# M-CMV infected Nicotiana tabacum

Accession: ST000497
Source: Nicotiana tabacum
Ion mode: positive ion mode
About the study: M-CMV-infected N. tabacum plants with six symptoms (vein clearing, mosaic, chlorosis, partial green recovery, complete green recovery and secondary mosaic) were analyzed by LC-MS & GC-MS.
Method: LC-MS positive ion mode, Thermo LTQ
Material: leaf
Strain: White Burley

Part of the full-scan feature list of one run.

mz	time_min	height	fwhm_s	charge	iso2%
983.7	5.97	1.3e4	3	1	-
818.7	5.97	1.2e4	5	-	-
658.7	5.97	1.1e4	2	-	-
659.8	5.97	1.1e4	6	-	-
895.8	5.97	1.1e4	7	-	-
865.5	5.97	4.3e4	9	1	-
567.5	5.97	2.8e4	2	-	-
917.1	5.97	2.7e4	3	-	-
955.9	5.97	2.7e4	5	-	-
742.6	5.97	2.4e4	11	-	-
947.9	5.97	1.7e4	3	-	-
579.8	5.97	1.5e4	2	-	-
860.7	5.97	1.4e4	5	-	-
954.7	5.97	1.3e4	5	-	-
689.5	5.97	1.2e4	2	-	-
865.0	5.98	3.3e4	4	-	-
957.4	5.99	2.4e4	4	1	-
936.5	5.99	3.3e4	7	-	-
757.7	5.99	1.6e4	2	-	-
596.7	5.99	1.4e4	2	-	-
774.8	6.00	5.7e4	2	-	-
310.5	6.00	2.4e4	2	-	-
335.6	6.00	2.1e4	2	-	-
592.6	6.00	1.9e4	6	-	-
407.6	6.00	1.5e4	2	-	-
413.5	6.01	1.9e4	2	-	-
595.8	6.01	1.9e4	3	-	-
766.6	6.01	2.7e4	3	-	-
682.9	6.01	1.4e4	4	-	-
388.1	6.02	5.1e4	2	1	-
642.3	6.02	3.1e4	2	-	-
591.6	6.02	2.5e4	5	-	-
371.5	6.02	2.1e4	2	-	-
688.4	6.02	1.6e4	2	-	-
647.8	6.02	1.6e4	3	-	-
681.8	6.02	1.4e4	2	-	-
640.7	6.02	1.1e4	2	-	-
769.9	6.03	6.2e4	4	-	-
765.8	6.03	1.8e4	2	-	-
973.6	6.03	1.6e4	2	-	-
734.8	6.04	2.4e4	2	-	-
374.5	6.04	1.9e4	5	-	-
787.9	6.04	1.9e4	6	-	-
752.6	6.04	1.8e4	2	-	-
552.7	6.04	1.7e4	4	-	-
637.6	6.04	1.3e4	3	-	-
896.0	6.04	1.3e4	2	-	-
357.5	6.04	1.2e4	2	-	-
553.5	6.04	1.2e4	3	-	-
729.1	6.04	1.1e4	2	-	-
449.3	6.05	4.2e4	2	-	-
397.4	6.05	3.0e4	3	-	-
659.4	6.05	2.2e4	2	1	-
818.0	6.05	1.9e4	1	-	-
444.4	6.05	1.5e4	2	-	-
567.7	6.05	1.2e4	3	-	-
916.0	6.05	3.5e4	4	-	-
628.6	6.05	3.0e4	4	-	-
443.5	6.05	2.0e4	3	-	-
703.5	6.05	1.8e4	3	1	-
842.9	6.05	1.5e4	3	-	-
217.1	6.05	1.4e4	3	-	-
893.5	6.06	1.5e4	4	-	-
227.1	6.06	1.3e4	3	-	-
192.1	6.06	1.2e4	2	-	-
812.6	6.06	1.2e4	2	-	-
677.7	6.06	1.2e4	2	-	-
662.6	6.06	1.1e4	4	-	-
180.2	6.07	6.2e4	4	-	-
304.2	6.07	5.2e4	4	-	-
608.7	6.07	5.1e4	3	1	-
916.6	6.07	5.0e4	3	-	-
917.6	6.07	4.7e4	3	-	-
628.1	6.07	4.6e4	2	-	-
301.3	6.07	3.5e4	4	-	-
906.7	6.07	2.9e4	2	-	-
877.8	6.07	2.8e4	3	-	-
869.1	6.07	2.4e4	4	-	-
938.5	6.07	2.4e4	4	-	-
912.6	6.07	2.3e4	3	-	-
820.6	6.07	2.1e4	2	1	-
866.6	6.07	1.7e4	2	-	-
822.5	6.07	1.6e4	6	-	-
910.8	6.07	1.6e4	8	-	-
836.6	6.07	1.5e4	2	-	-
816.9	6.07	1.5e4	4	-	-
684.7	6.07	1.5e4	5	-	-
725.7	6.07	1.4e4	5	-	-
407.4	6.07	1.4e4	4	-	-
271.3	6.07	1.4e4	5	-	-
576.9	6.07	1.4e4	1	-	-
842.5	6.07	1.4e4	4	-	-
200.1	6.07	1.3e4	6	-	-
640.6	6.07	1.3e4	2	1	-
789.8	6.07	1.2e4	5	-	-
635.8	6.07	1.1e4	4	-	-
844.7	6.07	1.1e4	5	-	-
989.8	6.07	1.1e4	5	-	-
762.8	6.07	1.1e4	3	-	-
575.8	6.07	1.1e4	3	-	-
890.5	6.07	6.1e4	4	1	-
891.4	6.07	4.1e4	5	-	-
887.7	6.07	3.5e4	4	-	-
203.2	6.07	3.1e4	4	-	-
980.0	6.07	3.0e4	3	-	-
849.9	6.07	2.9e4	2	1	-
880.9	6.07	2.7e4	3	-	-
914.6	6.07	2.4e4	4	-	-
920.8	6.07	2.4e4	4	1	-
919.7	6.07	2.3e4	4	-	-
105.9	6.07	2.2e4	4	-	-
896.1	6.07	2.1e4	6	-	-
462.4	6.07	1.8e4	2	1	-
648.7	6.07	1.5e4	6	-	-
862.2	6.07	1.5e4	4	-	-
742.7	6.07	1.5e4	2	-	-
836.1	6.07	1.5e4	4	-	-
852.7	6.07	1.4e4	3	-	-
870.8	6.07	1.4e4	8	-	-
847.8	6.07	1.3e4	4	-	-
932.4	6.07	1.3e4	4	-	-
756.6	6.07	1.3e4	3	-	-
686.6	6.07	1.2e4	2	-	-
641.0	6.07	1.2e4	4	-	-
537.4	6.07	1.1e4	4	-	-
338.5	6.07	1.1e4	3	-	-
336.4	6.08	5.4e4	2	-	-
817.7	6.08	4.9e4	2	1	-
337.5	6.08	2.7e4	2	-	-
903.9	6.08	2.7e4	4	-	-
878.8	6.08	2.6e4	3	-	-
763.9	6.08	2.5e4	2	-	-
902.8	6.08	2.3e4	3	-	-
747.7	6.08	2.3e4	2	1	-
923.7	6.08	2.2e4	3	1	-
852.2	6.08	2.1e4	2	1	-
210.2	6.08	1.9e4	4	-	-
165.0	6.08	1.8e4	5	-	-
978.2	6.08	1.5e4	4	-	-
838.6	6.08	1.4e4	3	-	-
209.2	6.08	1.3e4	3	-	-
639.7	6.08	1.3e4	5	-	-
151.1	6.08	1.3e4	3	-	-
636.6	6.08	1.1e4	3	-	-
281.3	6.08	1.1e4	4	-	-
882.1	6.09	4.4e4	5	-	-
888.8	6.09	4.0e4	4	-	-
915.6	6.09	3.5e4	3	-	-
876.8	6.09	3.4e4	4	-	-
935.9	6.09	3.4e4	3	1	-
886.8	6.09	3.3e4	4	-	-
909.8	6.09	3.1e4	3	-	-
706.9	6.09	3.0e4	2	-	-
984.0	6.09	2.9e4	2	1	-
358.7	6.09	2.6e4	3	-	-
683.6	6.09	2.4e4	4	-	-
764.9	6.09	2.3e4	3	-	-
766.2	6.09	2.2e4	6	-	-
998.0	6.09	2.0e4	3	1	-
908.7	6.09	2.0e4	4	-	-
88.0	6.09	1.8e4	4	-	-
843.6	6.09	1.8e4	3	-	-
722.0	6.09	1.8e4	6	1	-
860.7	6.09	1.7e4	4	1	-
997.0	6.09	1.6e4	2	-	-
964.0	6.09	1.6e4	4	-	-
610.7	6.09	1.6e4	3	-	-
839.8	6.09	1.5e4	5	1	-
353.5	6.09	1.5e4	5	-	-
911.1	6.09	1.4e4	4	-	-
949.3	6.09	1.3e4	8	-	-
943.8	6.09	1.3e4	5	-	-
755.8	6.09	1.2e4	2	-	-
586.7	6.09	1.2e4	3	-	-
399.5	6.09	1.2e4	5	-	-
195.1	6.09	1.1e4	3	-	-
895.1	6.09	1.1e4	5	-	-
959.2	6.09	1.1e4	3	-	-
880.0	6.09	4.0e4	5	-	-
792.7	6.09	3.8e4	1	-	-
953.0	6.09	3.7e4	2	-	-
705.9	6.09	3.3e4	6	-	-
593.1	6.09	3.2e4	2	-	-
951.8	6.09	3.2e4	3	-	-
634.7	6.09	3.0e4	4	-	-
829.7	6.09	2.7e4	2	1	-
949.7	6.09	2.2e4	3	-	-
929.9	6.09	2.1e4	3	-	-
857.4	6.09	1.9e4	6	-	-
981.9	6.09	1.9e4	4	-	-
913.8	6.09	1.9e4	5	-	-
606.5	6.09	1.9e4	9	-	-
781.8	6.09	1.9e4	5	-	-
781.1	6.09	1.8e4	4	-	-
858.2	6.09	1.8e4	2	-	-
683.1	6.09	1.7e4	3	-	-
836.9	6.09	1.6e4	2	1	-
993.8	6.09	1.5e4	2	-	-
871.6	6.09	1.5e4	4	-	-
955.3	6.09	1.4e4	5	-	-
645.7	6.09	1.2e4	2	-	-
653.7	6.09	1.2e4	4	-	-
991.8	6.09	1.1e4	4	-	-
695.1	6.10	2.8e4	4	-	-
855.8	6.10	2.5e4	7	-	-
864.7	6.10	2.5e4	4	-	-
923.1	6.10	2.2e4	2	-	-
924.6	6.10	2.1e4	3	-	-
854.7	6.10	1.9e4	4	-	-
729.6	6.10	1.8e4	3	-	-
958.6	6.10	1.8e4	2	-	-
957.7	6.10	1.8e4	5	-	-
974.8	6.10	1.5e4	3	1	-
946.7	6.10	1.5e4	5	-	-
874.7	6.10	1.4e4	3	-	-
767.7	6.10	1.3e4	2	-	-
208.1	6.10	1.3e4	6	-	-
553.6	6.10	1.2e4	3	-	-
926.5	6.10	1.2e4	4	-	-
865.9	6.11	3.8e4	4	-	-
459.3	6.11	2.5e4	3	-	-
479.6	6.11	1.5e4	2	-	-
846.7	6.11	1.4e4	4	-	-
529.8	6.11	1.3e4	2	-	-
600.0	6.11	1.3e4	2	-	-
859.7	6.11	1.3e4	13	-	-
758.6	6.11	1.2e4	4	-	-
770.9	6.11	4.4e4	2	-	-
265.2	6.11	4.1e4	4	1	-
824.4	6.11	3.8e4	4	-	-
696.5	6.11	3.1e4	3	-	-
697.3	6.11	2.5e4	2	-	-
433.5	6.11	2.4e4	2	-	-
865.1	6.11	1.7e4	3	-	-
709.9	6.11	1.7e4	2	-	-
894.7	6.11	1.6e4	2	-	-
605.4	6.11	1.6e4	2	-	-
834.1	6.11	1.6e4	5	-	-
482.3	6.11	1.1e4	4	-	-
408.6	6.12	4.9e4	2	-	-
618.7	6.12	3.7e4	6	1	-
713.8	6.12	3.4e4	4	-	-
816.2	6.12	2.8e4	2	-	-
621.7	6.12	2.7e4	2	-	-
873.8	6.12	2.6e4	2	-	-
620.8	6.12	2.4e4	3	-	-
780.6	6.12	1.9e4	6	-	-
536.3	6.12	1.8e4	6	-	-
897.8	6.12	1.7e4	1	-	-
689.9	6.12	1.5e4	4	-	-
553.0	6.12	1.3e4	3	-	-
454.1	6.13	3.6e4	3	1	-
185.1	6.13	3.2e4	4	-	-
297.2	6.13	2.3e4	2	-	-
557.2	6.13	1.7e4	3	-	-
944.6	6.13	1.6e4	2	-	-
689.4	6.13	1.5e4	4	-	-
996.5	6.13	1.1e4	6	-	-
427.4	6.13	2.6e4	2	-	-
153.1	6.13	2.1e4	3	-	-
201.0	6.13	1.4e4	2	-	-
881.4	6.14	3.7e4	5	-	-
689.0	6.14	1.5e4	3	-	-
986.0	6.14	1.5e4	4	-	-
752.6	6.14	1.1e4	3	-	-
908.1	6.15	3.3e4	11	-	-
770.0	6.15	1.8e4	1	-	-
862.6	6.15	1.6e4	2	-	-
920.5	6.15	1.6e4	2	-	-
160.4	6.15	1.5e4	4	-	-
854.2	6.15	1.4e4	2	-	-
816.7	6.15	1.1e4	1	1	-
207.1	6.15	1.3e4	2	-	-
613.8	6.16	6.1e4	5	1	-
628.2	6.16	5.8e4	6	1	-
634.3	6.16	4.8e4	3	-	-
881.8	6.16	2.7e4	3	-	-
987.8	6.17	5.0e4	4	1	-
607.8	6.17	4.8e4	5	-	-
586.4	6.17	3.4e4	5	1	-
792.1	6.17	3.4e4	2	-	-
908.3	6.17	3.3e4	4	-	-
910.2	6.17	2.4e4	5	-	-
905.2	6.17	1.8e4	4	-	-
902.9	6.17	1.7e4	2	-	-
942.3	6.17	1.6e4	3	-	-
271.4	6.17	1.2e4	4	-	-
852.6	6.17	1.2e4	2	-	-
833.0	6.17	1.1e4	6	-	-
820.7	6.17	1.1e4	10	-	-
982.2	6.18	5.3e4	4	1	-
959.8	6.18	3.4e4	5	-	-
278.5	6.18	2.3e4	4	-	-
850.7	6.18	2.0e4	9	-	-
786.5	6.18	1.5e4	4	-	-
841.6	6.18	1.3e4	2	-	-
377.3	6.18	1.2e4	16	-	-
897.7	6.18	1.2e4	7	-	-
780.1	6.18	1.2e4	3	-	-
754.8	6.18	1.1e4	8	-	-
313.5	6.18	1.1e4	4	-	-
906.3	6.18	5.3e4	6	-	-
916.6	6.18	5.0e4	10	-	-
698.5	6.18	3.7e4	4	-	-
958.0	6.18	1.2e4	5	-	-
732.7	6.18	1.1e4	9	-	-
683.6	6.19	2.0e4	6	-	-
575.8	6.19	1.5e4	4	-	-
941.6	6.19	1.3e4	7	-	-
718.0	6.19	1.2e4	4	-	-
921.5	6.19	1.1e4	3	-	-
889.8	6.20	4.4e4	4	-	-
904.7	6.20	3.3e4	12	-	-
799.6	6.20	3.2e4	9	-	-
902.7	6.20	2.4e4	10	-	-
909.3	6.20	2.3e4	9	-	-
938.5	6.20	1.8e4	5	-	-
201.1	6.20	1.6e4	2	-	-
757.9	6.20	1.5e4	3	-	-
896.4	6.20	1.3e4	3	-	-
721.8	6.20	1.2e4	5	-	-
639.7	6.20	3.0e4	4	-	-
914.7	6.20	2.1e4	8	-	-
811.6	6.20	2.1e4	4	-	-
824.6	6.20	1.7e4	9	-	-
848.7	6.20	1.2e4	6	-	-
658.6	6.20	1.1e4	4	-	-
831.4	6.20	1.1e4	5	-	-
891.5	6.21	5.4e4	9	1	-
876.7	6.21	4.1e4	9	-	-
633.8	6.21	4.0e4	7	-	-
911.9	6.21	3.3e4	3	1	-
878.8	6.21	3.1e4	5	-	-
981.1	6.21	2.9e4	8	-	-
914.3	6.21	2.7e4	10	-	-
624.5	6.21	2.4e4	5	-	-
862.8	6.21	2.3e4	7	-	-
792.6	6.21	2.1e4	4	1	-
762.6	6.21	1.9e4	3	1	-
940.9	6.21	1.8e4	4	-	-
836.9	6.21	1.6e4	9	-	-
819.9	6.21	1.2e4	6	-	-
790.8	6.21	1.1e4	7	-	-
871.6	6.21	1.1e4	6	-	-
625.6	6.22	4.1e4	2	-	-
980.1	6.22	2.9e4	8	-	-
918.6	6.22	2.0e4	9	-	-
856.6	6.22	1.8e4	10	1	-
901.8	6.22	1.6e4	8	-	-
585.8	6.22	1.6e4	4	-	-
664.5	6.22	1.5e4	7	-	-
921.7	6.22	1.4e4	7	-	-
685.7	6.22	1.1e4	6	-	-
849.7	6.22	1.1e4	3	-	-
409.2	6.23	5.3e4	2	1	-
599.7	6.23	3.3e4	4	-	-
834.6	6.23	3.0e4	15	1	-
600.6	6.23	2.8e4	5	1	-
783.9	6.23	2.1e4	5	-	-
800.5	6.23	1.9e4	8	-	-
956.9	6.23	1.6e4	4	-	-
979.7	6.23	1.4e4	3	-	-
812.6	6.23	1.4e4	8	-	-
728.3	6.23	1.4e4	4	-	-
898.7	6.23	1.3e4	8	1	-
815.5	6.23	1.1e4	5	-	-
710.8	6.23	1.1e4	5	1	-
885.7	6.23	5.6e4	9	1	-
864.5	6.23	2.4e4	7	-	-
877.8	6.23	2.4e4	8	-	-
593.8	6.23	2.4e4	7	-	-
648.5	6.23	2.2e4	3	-	-
631.7	6.23	2.1e4	4	-	-
929.0	6.23	1.9e4	5	-	-
429.5	6.23	1.8e4	4	-	-
725.9	6.23	1.7e4	1	-	-
756.6	6.23	1.5e4	4	-	-
853.6	6.23	1.3e4	10	-	-
997.9	6.23	1.3e4	4	-	-
852.8	6.23	1.2e4	6	-	-
758.2	6.23	1.2e4	5	-	-
686.5	6.23	1.1e4	5	-	-
971.8	6.23	1.1e4	7	-	-
905.9	6.24	2.5e4	7	-	-
925.8	6.24	2.5e4	3	-	-
808.7	6.24	2.0e4	8	-	-
741.7	6.24	1.9e4	3	-	-
922.5	6.24	1.7e4	9	1	-
917.6	6.25	3.9e4	9	-	-
865.0	6.25	2.1e4	6	-	-
794.7	6.25	2.0e4	8	-	-
949.7	6.25	1.8e4	5	-	-
833.8	6.25	1.5e4	3	-	-
959.6	6.25	1.3e4	4	-	-
655.5	6.25	1.3e4	5	-	-
920.7	6.25	1.2e4	7	-	-
872.7	6.25	1.1e4	7	-	-
903.8	6.26	3.5e4	10	-	-
908.6	6.26	2.7e4	4	-	-
703.7	6.26	2.4e4	5	-	-
